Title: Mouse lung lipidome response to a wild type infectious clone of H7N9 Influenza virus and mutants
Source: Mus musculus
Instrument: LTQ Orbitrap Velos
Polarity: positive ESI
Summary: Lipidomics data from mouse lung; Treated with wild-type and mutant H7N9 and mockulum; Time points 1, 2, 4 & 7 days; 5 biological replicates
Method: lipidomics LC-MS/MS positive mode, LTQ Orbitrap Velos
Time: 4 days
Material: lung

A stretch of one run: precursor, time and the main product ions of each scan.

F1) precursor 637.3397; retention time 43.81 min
243.0173;3
255.0774;3
281.1297;7
311.1402;13
337.1920;7
353.1863;2
367.2029;20
375.1115;10
385.2133;5
393.0878;2
431.1738;61
525.1774;6
581.2402;12
637.3403;100

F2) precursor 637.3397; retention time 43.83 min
229.0597;4
285.1984;5
297.0494;15
337.2139;4
353.2097;22
367.2637;14
375.0643;39
376.1508;3
385.1674;5
417.1962;4
431.1504;100
432.1324;12
581.2497;38
619.5132;5

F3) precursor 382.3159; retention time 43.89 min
103.0372;100
175.0323;51
319.2092;4
337.2749;29
340.2562;2
346.3050;2
347.2972;2
364.2675;18
365.3008;12

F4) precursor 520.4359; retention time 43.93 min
155.0392;10
377.4438;7
390.3248;13
416.1740;10
430.1835;7
457.2929;40
460.5159;12
461.4927;7
475.2710;100
484.4237;8
501.6862;11
502.4797;52
503.4846;43
504.2987;22

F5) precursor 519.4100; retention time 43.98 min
281.1367;20
313.2572;10
415.0117;12
429.1664;17
445.2356;16
456.1405;17
459.4099;29
461.1771;19
474.3422;57
475.2917;16
477.5065;12
500.7345;14
501.4409;68
502.8928;100

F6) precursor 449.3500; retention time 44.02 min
85.0616;15
86.1129;7
99.0890;18
141.0299;64
142.0779;51
143.0536;12
148.9462;6
289.1059;41
290.1322;85
291.1230;100
307.1046;5
308.1656;16
309.1617;20
431.3554;9

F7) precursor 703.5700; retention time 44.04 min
183.9766;100
184.9970;28
185.9831;11
685.5309;21

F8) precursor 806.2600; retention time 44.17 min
184.0632;51
281.0774;29
371.1929;31
429.1698;28
431.1668;26
447.1776;31
503.2679;30
504.1557;30
505.2278;69
621.5464;69
719.5645;32
724.6720;28
743.1653;100
788.6831;52

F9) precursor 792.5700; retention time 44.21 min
437.3239;13
463.3120;2
575.5751;100
576.6533;3
605.5978;7
606.6931;7
607.6094;44
651.6512;11
729.3427;8
774.5061;4
775.5717;3

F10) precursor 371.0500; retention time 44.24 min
111.0182;3
128.9997;18
146.9752;12
194.9280;22
241.1453;10
259.0949;45
268.9346;3
294.9574;10
310.8849;13
325.1364;5
326.2481;4
328.9783;100
353.0865;21
354.9861;60

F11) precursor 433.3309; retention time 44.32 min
99.0941;16
127.0700;57
141.0663;65
148.9502;18
275.0881;95
289.0626;100
293.1588;23
307.1633;25
318.9830;6
320.9318;51
322.9126;46
345.1721;6
415.2926;20
416.2288;7

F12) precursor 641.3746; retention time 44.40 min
124.9372;86
139.9883;29
142.9467;31
146.9815;100
158.9705;24
195.0373;47
203.2508;25
230.1322;25
408.3190;28
414.1216;27
506.9344;24
517.4201;27
566.4578;25
603.4977;26

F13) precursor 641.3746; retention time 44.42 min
194.9647;100
283.2690;7
339.3146;5
495.4822;8
517.5099;31
565.3988;5
577.5679;11
581.3879;5
582.3867;7
583.4446;12
596.4996;10
606.4566;6
623.4855;17
624.6503;10

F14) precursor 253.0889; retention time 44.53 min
59.0736;36
121.1148;4
123.1289;5
125.0655;8
169.0499;8
193.0744;14
194.9980;92
197.1649;19
207.2356;6
210.0909;7
210.9698;100
217.2057;27
235.0801;100
236.1776;6

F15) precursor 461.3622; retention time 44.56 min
83.1150;15
85.1064;38
99.0551;45
141.0642;86
148.9532;14
155.0711;58
167.0157;11
289.1013;84
303.0952;72
307.1899;100
321.1823;88
443.2610;6

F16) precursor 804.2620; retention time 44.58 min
183.9575;53
281.0276;51
297.0046;15
355.0488;47
371.1252;56
429.0683;61
445.0976;53
503.0846;100
519.0905;29
619.5586;37
663.7006;15
741.1765;71
745.5316;19
786.6904;32

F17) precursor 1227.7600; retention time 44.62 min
290.0840;21
534.3568;46
537.0088;32
665.9099;23
689.5276;33
704.0078;30
758.3539;49
921.4713;26
931.6528;24
1020.8805;37
1083.1046;59
1130.3073;100
1167.4598;27
1209.7737;62

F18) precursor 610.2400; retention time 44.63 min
104.1070;34
105.1102;9
149.0448;23
184.0730;83
185.0767;16
221.0839;32
239.0948;16
281.0510;19
285.0094;41
299.0616;24
355.0695;100
400.9839;18
415.0362;10
418.9938;8

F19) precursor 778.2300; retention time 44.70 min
183.9612;64
357.1266;8
361.2532;48
371.1220;8
373.2125;8
390.2880;8
418.2603;100
505.0504;12
538.3686;7
718.5602;8
742.3962;8
743.1998;44
759.6959;8
760.5870;86

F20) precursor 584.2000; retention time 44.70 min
237.0791;100
238.0796;31
239.0757;55
311.0983;5
312.0980;2
313.0954;6

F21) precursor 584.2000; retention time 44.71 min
237.0110;17
237.9925;7
239.0139;12
371.1150;2
373.0778;6
534.3735;7
535.1473;100
535.8616;4

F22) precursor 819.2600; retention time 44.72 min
198.9152;6
463.2281;22
548.3466;10
575.5034;17
601.5621;100
602.5630;97
633.5747;12
634.6211;32
647.5969;19
677.6871;7
678.6686;5
759.4780;4
800.6655;7
801.5901;9

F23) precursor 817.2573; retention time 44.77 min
118.0012;3
125.0004;3
129.1160;2
184.0731;100
185.0770;8
198.9742;30
238.7570;2
239.7645;2
262.0495;2
283.1475;2
430.4861;2
469.7240;2
565.9532;3

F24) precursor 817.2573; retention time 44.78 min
183.9781;30
198.9230;19
219.0977;11
470.2733;11
599.5643;20
600.5289;12
630.6299;10
631.6132;53
632.5585;100
645.5388;11
688.4454;35
757.6428;20
798.6793;25
799.6384;26

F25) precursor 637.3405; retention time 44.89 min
281.1752;3
311.1440;5
337.1988;3
353.1489;5
367.2175;12
375.1068;41
376.0601;3
385.1929;4
417.1697;4
431.1889;100
432.1062;7
581.2850;11

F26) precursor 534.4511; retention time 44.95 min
237.0260;53
238.0707;28
312.1143;15
404.2945;14
447.3232;19
453.0866;23
461.3216;18
471.2988;18
473.8486;11
474.7383;17
476.5090;16
489.3782;56
516.4871;100
517.2594;48

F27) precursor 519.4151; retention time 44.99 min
281.1316;19
307.2618;10
313.2287;10
389.4030;9
415.0548;17
459.2745;18
461.2969;18
473.3828;17
474.4235;47
483.3823;10
500.4632;92
501.4133;100
502.3822;27
503.1461;32

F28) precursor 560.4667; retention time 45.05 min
123.0738;9
403.2487;7
420.2782;8
428.3919;6
459.4068;8
461.3927;100
462.4707;7
479.3321;12
497.1895;42
500.4573;13
502.4251;12
515.3493;27
542.4664;55
543.4052;24

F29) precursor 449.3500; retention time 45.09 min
85.0739;19
99.1066;19
100.1023;10
141.0766;65
142.1149;57
148.9564;14
289.1642;40
290.1573;100
291.1579;98
307.2299;7
308.1368;20
309.1832;23
404.3244;7
431.3904;28

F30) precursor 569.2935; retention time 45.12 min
401.1061;21
457.1691;100
513.2308;13

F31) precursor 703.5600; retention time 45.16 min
184.0067;100
184.9911;26
186.0519;11
685.5668;17

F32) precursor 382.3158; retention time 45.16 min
103.0753;100
119.0709;5
139.0791;4
146.8797;5
217.0546;4
255.9278;4
382.3139;13

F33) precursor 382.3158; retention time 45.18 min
103.0414;100
119.0670;2
175.0642;57
183.2239;2
220.2227;2
322.2530;6
323.2837;4
337.2398;23
364.3423;20
365.3728;7

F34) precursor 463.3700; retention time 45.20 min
141.0621;56
142.0829;39
155.1037;24
156.1514;42
290.1862;50
291.1266;39
304.1485;30
305.1132;53
308.1745;35
309.2381;24
333.0763;24
351.1825;65
445.2795;64
446.1493;100

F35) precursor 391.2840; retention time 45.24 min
113.0852;36
148.9686;94
166.9598;21
260.9778;24
279.0900;100
333.2780;2
373.3078;5

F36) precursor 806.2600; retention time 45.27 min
183.9974;100
341.2169;17
385.2650;12
445.3087;11
505.1353;13
533.4950;12
589.5239;30
607.5632;55
621.5387;33
719.4955;26
743.0967;23
746.4431;12
787.6165;28
788.5769;58

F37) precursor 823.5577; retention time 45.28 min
98.9840;3
104.1070;31
120.9660;8
146.9812;7
184.0730;64
185.0762;5
206.0537;4
222.0145;14
246.9087;4
305.9801;100
311.2360;4
341.3082;6
646.4556;9
654.1491;3

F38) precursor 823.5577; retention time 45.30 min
305.9562;77
385.2915;13
459.3927;10
628.8243;13
638.6439;83
651.7444;14
722.4547;13
763.8014;13
764.9319;14
778.7101;15
787.6388;29
788.5251;11
805.5221;100
806.5270;28

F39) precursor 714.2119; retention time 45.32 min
154.9293;29
210.9152;30
265.2379;42
303.3266;27
355.0303;46
371.0767;62
375.2096;48
393.1798;64
419.3290;16
449.2895;26
475.3633;16
577.4958;100
578.5558;43
669.3184;26

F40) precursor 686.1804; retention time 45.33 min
149.0447;6
223.0634;23
225.0427;11
281.0507;20
285.0096;30
299.0616;24
341.0171;11
343.0181;5
355.0695;100
357.0675;6
359.0288;16
361.0253;6
371.0989;4
429.0884;7

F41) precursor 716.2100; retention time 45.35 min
95.0847;3
98.9840;2
155.0101;11
156.0133;3
184.0730;100
211.0361;4
213.0411;3
335.2677;2
412.2501;3
487.0717;2
494.9329;2
523.4980;2
657.6717;2
699.8405;2

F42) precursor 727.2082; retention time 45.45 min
137.9021;3
146.9817;100
147.9843;5
184.0731;46
218.7571;3
273.7508;2
521.4545;23
522.4591;27
543.4374;37
544.4402;36
570.3035;4
607.5646;4
667.4193;5
668.4336;10

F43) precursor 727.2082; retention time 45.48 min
184.0557;8
543.4979;13
544.4075;8
628.8743;2
629.6642;8
667.4698;100
668.4746;66
669.4463;4
682.5430;7
709.6239;6

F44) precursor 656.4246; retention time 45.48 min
118.0499;4
443.1768;5
499.2392;100
555.3015;61
611.3638;13

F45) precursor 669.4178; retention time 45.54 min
431.0911;23
432.0589;55
474.0172;10
503.2013;17
504.1430;73
522.2819;13
544.4963;10
563.2932;25
564.1773;100
606.5717;11
611.2892;25
613.3721;23
624.3920;19
651.4429;14

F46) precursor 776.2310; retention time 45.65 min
184.0094;90
281.0963;22
355.1308;24
371.0214;28
429.0388;28
445.0617;27
503.1967;52
591.5677;33
593.5303;15
635.5947;17
717.3699;53
741.1167;100
757.5465;15
758.6012;62

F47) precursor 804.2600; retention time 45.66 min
184.0017;100
281.0253;10
355.0771;12
361.3099;5
371.1032;13
429.0842;17
444.3094;17
445.1476;12
503.1121;28
619.5697;17
741.1931;20
744.5372;8
745.5541;7
786.6685;21

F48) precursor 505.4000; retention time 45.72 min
281.1052;48
282.1453;33
283.0957;87
284.1348;22
342.0836;13
343.0827;20
375.4195;10
417.1449;30
447.3169;22
448.8583;12
460.3976;100
470.2542;15
487.5563;60
489.0259;28

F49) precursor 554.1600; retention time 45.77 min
95.0193;3
95.0853;5
102.9133;3
104.0202;2
109.1005;4
220.1882;4
237.0791;100
238.0795;28
239.0756;60
243.2641;3
255.2319;4
437.8148;3

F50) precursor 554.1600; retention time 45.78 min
237.0212;100
238.0120;41
239.0029;78
239.9353;3
473.4470;2
491.4295;8
504.4065;5
505.0856;43
508.1634;2
509.3709;11
535.7490;8
537.0070;58

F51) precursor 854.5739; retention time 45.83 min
120.9662;10
124.0365;2
124.9997;3
184.0732;100
196.9596;2
207.9985;8
222.0136;41
305.9806;4
487.2233;4
646.1760;2
655.4999;5
669.4769;3
767.4584;20

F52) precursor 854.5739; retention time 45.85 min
184.0888;26
222.0080;30
588.0496;8
610.5533;8
633.6263;10
655.6835;18
669.6006;93
753.5875;47
767.5172;100
769.7423;11
794.5596;8
796.6823;11
836.6669;42
837.6112;16

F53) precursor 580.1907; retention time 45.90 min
123.0754;14
265.3009;13
266.3356;24
323.2342;55
324.3141;18
450.3730;14
482.3753;17
517.4182;46
535.5215;100
536.3627;13
561.5975;22
562.5013;85
563.4912;29
564.1539;12

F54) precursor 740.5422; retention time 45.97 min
599.5436;10
604.6455;4
639.3910;11
647.4259;7
659.6475;2
677.6230;2
681.5773;3
695.4447;100
696.4415;4
722.5391;8

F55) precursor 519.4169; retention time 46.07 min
263.2153;10
281.0820;13
297.1840;12
415.0391;24
416.1088;14
443.3870;18
459.3948;11
461.4311;19
474.2877;61
477.4804;14
500.5304;48
501.4456;100
502.5180;20
503.2610;16

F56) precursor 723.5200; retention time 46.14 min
115.0599;2
146.9818;15
168.2077;2
184.0730;42
185.0768;10
186.0773;6
191.8953;2
192.2426;2
273.0916;2
355.9951;2
498.8008;2
540.4738;100
664.4667;24

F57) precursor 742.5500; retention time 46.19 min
183.9433;58
382.2504;5
570.7601;4
601.5750;60
649.5061;15
679.5581;11
682.5477;6
683.4174;36
696.7861;22
697.4464;100
698.3420;6
707.5952;4
724.4521;27
725.5352;9

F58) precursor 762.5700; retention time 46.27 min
183.9677;31
210.9635;4
505.2041;5
506.2833;5
507.2042;4
577.5475;95
578.9336;6
590.5927;5
621.5043;100
704.6088;10
706.5881;8
727.1455;30
744.6187;16
745.5840;4

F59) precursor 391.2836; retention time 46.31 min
113.0798;34
148.9811;97
167.0148;20
261.0793;20
279.1436;100
280.0200;3
328.1935;2
346.1671;2
373.3316;7
374.3045;3

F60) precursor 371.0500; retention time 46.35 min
128.9842;10
147.0739;7
194.9594;23
237.0424;3
241.0805;13
259.1363;34
294.9489;11
310.9527;7
325.2056;4
326.2487;4
328.9798;100
352.3403;4
353.1232;21
355.0701;27

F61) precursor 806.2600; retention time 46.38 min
184.0325;100
184.9983;18
185.9726;2
221.9490;6
422.3221;2
505.2477;2
589.6041;13
704.5836;4
743.2809;5
787.6469;3
788.6057;4

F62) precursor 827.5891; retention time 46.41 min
93.0699;3
95.0855;4
97.0648;2
102.0550;100
107.0854;2
121.1013;3
133.1008;2
146.9819;5
184.0730;15
279.2680;10
305.9801;3
324.2893;3
643.4687;3
644.4719;7

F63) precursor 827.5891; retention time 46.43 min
324.2493;26
361.2596;15
441.2969;3
496.3654;7
542.2407;34
583.4966;100
584.1051;2
764.5093;3
767.4833;9
768.4857;11
782.4651;31
809.5797;10

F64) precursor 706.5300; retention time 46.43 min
124.9997;3
184.0732;100
185.0768;23
186.0775;11

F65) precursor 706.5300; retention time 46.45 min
183.9929;100
184.9888;27
185.9824;12
688.4746;3

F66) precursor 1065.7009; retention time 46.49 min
441.1392;15
520.6039;20
521.5111;36
611.5481;14
719.5890;14
753.7260;14
811.8226;20
835.6375;17
846.7545;19
966.8555;22
1005.5092;15
1018.8225;15
1021.1191;25
1047.8676;100

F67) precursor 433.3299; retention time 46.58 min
85.0763;28
99.0613;19
127.0427;59
141.0399;65
149.0061;16
210.8543;7
275.0965;100
289.0621;100
293.1719;35
307.2166;26
318.9520;9
320.9010;55
322.9342;36
415.2856;14

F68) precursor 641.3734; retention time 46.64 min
195.0864;100
371.1839;9
372.2269;14
456.3834;12
483.4012;9
536.3076;10
577.5471;16
578.5795;30
581.4700;10
583.5561;9
595.6230;12
596.5056;17
623.4443;52
624.6375;16

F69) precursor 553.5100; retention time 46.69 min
123.1149;10
124.0416;5
125.1597;5
137.0484;11
138.1024;6
151.1260;8
165.0627;5
221.1732;9
222.1544;10
239.1582;89
240.1817;100
241.1595;24
535.5379;7
536.3352;8

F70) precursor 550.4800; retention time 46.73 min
123.0331;10
125.0650;4
137.0554;9
139.0596;2
151.0799;5
165.0977;5
221.1639;11
239.1536;100
295.2914;2
297.2255;3

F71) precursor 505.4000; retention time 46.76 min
235.2668;8
281.1017;13
282.0829;18
283.1421;57
417.2075;21
442.4745;14
445.2731;13
459.4057;20
460.3210;88
469.4667;9
487.4593;100
488.4604;28
489.2532;27
496.9809;11

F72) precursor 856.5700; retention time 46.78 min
183.9781;100
184.9745;22
186.0360;10
671.5740;58
769.6025;8
796.5670;3
838.7441;8

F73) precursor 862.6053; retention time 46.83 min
207.9432;11
583.6251;30
637.1503;15
649.5793;20
655.5984;10
677.6246;100
764.6648;14
775.5513;31
777.5757;20
799.6799;17
804.6490;38
817.5769;11
844.6294;42
845.5735;16

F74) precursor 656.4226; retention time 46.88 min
443.1770;5
499.2390;100
555.3013;66
611.3634;15

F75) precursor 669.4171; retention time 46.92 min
195.1082;15
431.0516;73
432.0864;100
474.1702;28
504.1178;54
563.0373;17
564.2383;60
606.5635;18
611.3599;69
613.3702;19
623.8100;18
624.5778;30
650.6086;22
651.5427;28

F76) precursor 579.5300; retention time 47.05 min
135.0387;9
151.0923;13
239.2711;39
240.2130;48
241.2613;18
247.2477;15
248.1953;21
265.2377;77
266.2372;100
267.2179;41
322.3718;25
323.3012;12
504.5247;13
505.5839;21

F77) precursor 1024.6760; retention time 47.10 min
520.5370;54
617.6886;7
676.4072;6
700.6392;7
793.7048;7
835.4520;7
894.4686;5
917.1545;6
921.5698;8
939.4834;5
943.8604;5
964.8990;7
1006.7592;100
1007.7679;13

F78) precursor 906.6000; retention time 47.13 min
341.0821;16
355.1076;49
429.1391;70
430.2260;18
591.7172;27
601.6766;45
633.6794;19
721.8081;19
843.5741;19
846.5983;16
848.7235;100
861.5532;21
888.6012;68
889.6772;46

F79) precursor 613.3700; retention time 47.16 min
387.1154;2
388.1178;7
389.1209;6
443.1765;6
444.1800;31
445.1832;41
499.2399;5
500.2427;48
501.2461;100
557.3094;3

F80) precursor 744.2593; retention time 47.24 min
184.0428;7
223.0329;3
281.0428;8
297.1140;6
341.0189;5
355.0551;27
371.1050;25
429.1294;100
445.1209;41
519.1636;7
651.2744;5
667.1495;41
681.2263;31
684.6396;7

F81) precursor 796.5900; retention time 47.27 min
577.6230;17
578.6219;32
579.5549;100
580.2505;6
625.5936;6

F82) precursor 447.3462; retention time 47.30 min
99.1066;18
141.0680;76
148.9466;7
288.3545;11
289.1346;100
289.7991;3
307.1733;34
429.3781;3
431.0565;3

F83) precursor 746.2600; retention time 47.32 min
355.0517;20
357.0797;15
371.1268;18
373.0614;20
429.0619;47
430.0735;49
431.0894;100
445.1028;23
446.3111;16
447.1073;41
575.4724;30
668.5386;21
669.3115;65
683.2438;53

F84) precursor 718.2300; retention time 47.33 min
184.0763;9
355.0302;12
357.0876;9
372.1938;6
373.1010;15
429.1587;28
430.1342;25
431.0959;58
445.1235;15
446.1525;13
447.1296;27
653.1566;10
669.1364;100
683.1755;64

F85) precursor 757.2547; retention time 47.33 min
119.0902;2
124.9088;2
125.0003;4
170.0478;2
184.0730;100
185.0765;24
186.0772;13
351.1676;2
434.1629;2
444.7986;2
482.0667;2
582.3183;2
644.3440;3
692.8658;2

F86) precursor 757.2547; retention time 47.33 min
184.0051;100
185.0330;22
186.0043;10
573.6769;3
585.6483;4
615.8412;5
616.6178;4
652.3640;5
693.2107;5
694.8032;3
697.5967;17
698.5309;26
713.4763;3
739.4524;16

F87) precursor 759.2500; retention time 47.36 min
184.0226;100
185.0744;4
281.0750;12
282.1218;14
429.1820;7
430.2151;26
503.1859;10
504.2526;23
564.0344;8
594.2561;8
653.5294;4
671.4550;6
714.4077;5
741.6873;15

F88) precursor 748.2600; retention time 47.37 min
183.9747;54
357.0438;21
373.0259;33
375.0813;16
430.1092;26
431.0536;88
432.1222;73
433.0795;86
447.0838;33
449.0923;36
655.2799;20
671.1514;87
685.2271;100
730.5177;20

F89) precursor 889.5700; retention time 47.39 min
269.2288;3
342.3006;5
343.2014;4
344.3593;3
610.6278;3
627.5483;25
628.5707;32
629.5648;100
630.5630;3
704.6791;6
813.5370;3
829.5763;4
831.6583;6
871.6793;10

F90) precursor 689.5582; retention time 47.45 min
184.0145;100
548.4951;10
671.5375;13

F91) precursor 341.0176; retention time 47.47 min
95.1190;34
97.1174;31
111.1197;22
123.0853;32
137.0984;18
249.2971;16
267.2265;60
281.2722;15
285.2787;78
295.2479;12
322.3740;15
323.2403;34
324.9408;100
325.9686;11
